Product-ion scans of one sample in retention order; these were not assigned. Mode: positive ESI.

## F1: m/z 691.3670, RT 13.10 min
        No.          mz Rel. Int. %
===================================
          1    307.2620           5
          2    309.2772          65
          3    310.2794           2
          4    311.2927           9
          5    571.4163           3
          6    572.4182           2
          7    691.3639         100

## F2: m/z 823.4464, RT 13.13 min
        No.          mz Rel. Int. %
===================================
          1    283.2624           1
          2    703.4991           2
          3    704.4830           1
          4    823.4407         100

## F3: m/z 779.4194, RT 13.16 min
        No.          mz Rel. Int. %
===================================
          1    237.2195           1
          2    311.2572           2
          3    312.2607           2
          4    340.2905           1
          5    495.2901          14
          6    496.2934          21
          7    497.2968           7
          8    498.3029           1
          9    511.2822           1
         10    523.3268           4
         11    524.3251           8
         12    525.3253           3
         13    659.4685           2
         14    779.4169         100

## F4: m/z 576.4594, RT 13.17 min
        No.          mz Rel. Int. %
===================================
          1     95.0828           1
          2    109.0985           1
          3    121.0985           1
          4    135.1137           1
          5    270.2413           4
          6    271.2451           4
          7    272.2473           1
          8    297.2386           2
          9    334.2336          17
         10    335.2366           3
         11    348.2495           3
         12    362.2647           6
         13    363.2692           1
         14    576.4608         100

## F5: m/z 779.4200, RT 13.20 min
        No.          mz Rel. Int. %
===================================
          1    496.2951           1
          2    497.2982           1
          3    659.4680           3
          4    660.4668           1
          5    779.4162         100

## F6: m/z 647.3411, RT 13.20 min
        No.          mz Rel. Int. %
===================================
          1    309.2773           1
          2    405.2699           3
          3    406.2773           1
          4    527.3878           4
          5    528.3938           1
          6    647.3382         100

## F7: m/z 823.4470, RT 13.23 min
        No.          mz Rel. Int. %
===================================
          1    703.4816           1
          2    823.4423         100

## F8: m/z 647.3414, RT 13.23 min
        No.          mz Rel. Int. %
===================================
          1    309.2766           1
          2    362.2643           2
          3    370.3302           1
          4    405.2706           6
          5    406.2715           1
          6    419.2838           1
          7    527.3903           4
          8    528.3896           1
          9    567.3763           1
         10    577.4759           1
         11    647.3384         100

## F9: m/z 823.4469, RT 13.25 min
        No.          mz Rel. Int. %
===================================
          1    152.8476           1
          2    196.8120           1
          3    283.2619           1
          4    341.2646           1
          5    703.4835           1
          6    823.4421         100

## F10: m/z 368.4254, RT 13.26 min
        No.          mz Rel. Int. %
===================================
          1    324.3248           2
          2    368.4236         100

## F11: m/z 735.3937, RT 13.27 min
        No.          mz Rel. Int. %
===================================
          1    125.9086           1
          2    152.1862           1
          3    241.0992           1
          4    301.9498           1
          5    351.1461           1
          6    356.6527           1
          7    413.0467           1
          8    545.5965           1
          9    609.6854           1
         10    615.4434           3
         11    616.4420           1
         12    676.3627           1
         13    733.4973           2
         14    735.3907         100

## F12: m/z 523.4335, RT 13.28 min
        No.          mz Rel. Int. %
===================================
          1    522.5945          11
          2    523.4303         100
          3    523.5872           6

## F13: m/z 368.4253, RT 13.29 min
        No.          mz Rel. Int. %
===================================
          1    324.3250           2
          2    368.4237         100

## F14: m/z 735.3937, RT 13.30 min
        No.          mz Rel. Int. %
===================================
          1     98.9104           1
          2    233.9674           1
          3    333.2348           1
          4    341.6974           1
          5    454.2863           1
          6    482.1563           1
          7    504.0647           1
          8    506.3875           1
          9    570.0143           1
         10    615.4379           2
         11    616.4362           1
         12    692.0950           1
         13    733.4896           1
         14    735.3904         100

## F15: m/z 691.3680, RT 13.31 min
        No.          mz Rel. Int. %
===================================
          1     99.1228           1
          2    143.0824           1
          3    266.8896           1
          4    307.2629           1
          5    309.2772           8
          6    311.2946           1
          7    449.2963          14
          8    450.2994           8
          9    466.2131           1
         10    571.4127           3
         11    620.8639           1
         12    630.9601           1
         13    652.6754           1
         14    691.3643         100

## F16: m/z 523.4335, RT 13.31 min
        No.          mz Rel. Int. %
===================================
          1    522.5945          38
          2    523.4305         100
          3    523.5955          22

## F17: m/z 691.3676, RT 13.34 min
        No.          mz Rel. Int. %
===================================
          1    307.2613           2
          2    309.2772          30
          3    310.2803           3
          4    311.2931           4
          5    449.2953           2
          6    571.4136           3
          7    572.4198           2
          8    631.9286           1
          9    691.3632         100

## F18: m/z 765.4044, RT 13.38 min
        No.          mz Rel. Int. %
===================================
          1     81.0029          20
          2    120.1239          18
          3    177.0382          20
          4    195.0016          48
          5    198.9726          19
          6    283.2623          64
          7    447.7354          19
          8    645.4540         100
          9    646.4507          27
         10    677.9305          20
         11    689.6905          18

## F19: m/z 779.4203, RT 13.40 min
        No.          mz Rel. Int. %
===================================
          1    413.2625           1
          2    659.4645           2
          3    660.4665           1
          4    693.4993           2
          5    779.4155         100

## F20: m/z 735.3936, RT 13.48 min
        No.          mz Rel. Int. %
===================================
          1    615.4415           3
          2    616.4393           1
          3    735.3909         100

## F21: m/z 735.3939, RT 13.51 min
        No.          mz Rel. Int. %
===================================
          1    309.2776           1
          2    615.4412           2
          3    616.4420           1
          4    735.3901         100

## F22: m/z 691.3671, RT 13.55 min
        No.          mz Rel. Int. %
===================================
          1    307.2614           3
          2    309.2773          31
          3    311.2928           6
          4    337.3092           1
          5    339.3251           1
          6    435.2794           1
          7    449.2983           1
          8    571.4149           4
          9    572.4168           1
         10    691.3638         100

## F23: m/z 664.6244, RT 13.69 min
        No.          mz Rel. Int. %
===================================
          1    309.2778          91
          2    310.2811          11
          3    311.2933         100
          4    312.2967          10
          5    664.6229           5

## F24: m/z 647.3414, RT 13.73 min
        No.          mz Rel. Int. %
===================================
          1     86.9931           3
          2     87.1045           3
          3    107.1461           3
          4    124.9951           3
          5    126.9485           3
          6    149.9512           4
          7    160.0567           3
          8    183.0938           3
          9    240.1219           3
         10    243.9251           3
         11    362.2696           4
         12    415.0073           3
         13    493.3404           3
         14    647.3390         100

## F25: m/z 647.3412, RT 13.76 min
        No.          mz Rel. Int. %
===================================
          1    108.0811           1
          2    130.9159           1
          3    157.1900           3
          4    348.7395           1
          5    362.2660           8
          6    370.3318           3
          7    376.2801           3
          8    385.2370           1
          9    436.9972           2
         10    454.9022           1
         11    527.3842           3
         12    647.3386         100

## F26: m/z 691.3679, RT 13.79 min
        No.          mz Rel. Int. %
===================================
          1    307.2616           2
          2    308.2643           1
          3    309.2777          28
          4    310.2818           1
          5    311.2928           4
          6    337.3094           1
          7    339.3239           1
          8    371.1276           1
          9    571.4161           4
         10    572.4167           2
         11    691.3647         100

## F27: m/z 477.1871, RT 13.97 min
        No.          mz Rel. Int. %
===================================
          1    395.1294           5
          2    411.1273          16
          3    413.1418           7
          4    429.1357           2
          5    431.1532          45
          6    436.1614           3
          7    449.1637         100
          8    454.1689          20
          9    472.1798          16
         10    477.1826           3

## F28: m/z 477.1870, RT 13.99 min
        No.          mz Rel. Int. %
===================================
          1    395.1306           6
          2    411.1260          15
          3    413.1442           7
          4    429.1385           3
          5    431.1527          42
          6    436.1562           4
          7    449.1632         100
          8    454.1691          20
          9    472.1795          14
         10    477.1811           2

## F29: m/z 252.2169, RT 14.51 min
        No.          mz Rel. Int. %
===================================
          1    115.0755          54
          2    119.8610          40
          3    141.9059          39
          4    156.0653          41
          5    156.8235          39
          6    169.1745          37
          7    192.0660          39
          8    196.1054          43
          9    197.7862          39
         10    218.9289          41
         11    220.0976         100
         12    228.9139          76
         13    234.1154          76
         14    246.9250          66

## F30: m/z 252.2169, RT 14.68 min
        No.          mz Rel. Int. %
===================================
          1     98.0596          72
          2    128.0697          38
          3    156.0643          63
          4    192.0998          58
          5    192.1382          78
          6    196.1039          68
          7    202.0244          35
          8    220.0956          83
          9    220.1379          42
         10    233.2151          46
         11    234.1134         100
         12    234.1470          46
         13    242.1133          34
         14    246.9225          73

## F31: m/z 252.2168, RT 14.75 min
        No.          mz Rel. Int. %
===================================
          1     68.1012          41
          2     98.0590          40
          3    120.8546          42
          4    128.0702          80
          5    192.0637          87
          6    192.0997          76
          7    196.1031          79
          8    220.0970          93
          9    220.1370         100
         10    228.9103          42
         11    234.1123          62
         12    234.1518          84
         13    234.1918          45
         14    246.9221          62

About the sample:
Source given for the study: environmental samples
Acquired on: LTQ Orbitrap Elite
Study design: Coastal water and aerosol samples were collected near a sewage-polluted river mouth and at a reference site to test whether coastal water pollution transfers to air in sea spray aerosol. Non-targeted LC-MS/MS was used to find chemical links between polluted water and aerosol.
Material: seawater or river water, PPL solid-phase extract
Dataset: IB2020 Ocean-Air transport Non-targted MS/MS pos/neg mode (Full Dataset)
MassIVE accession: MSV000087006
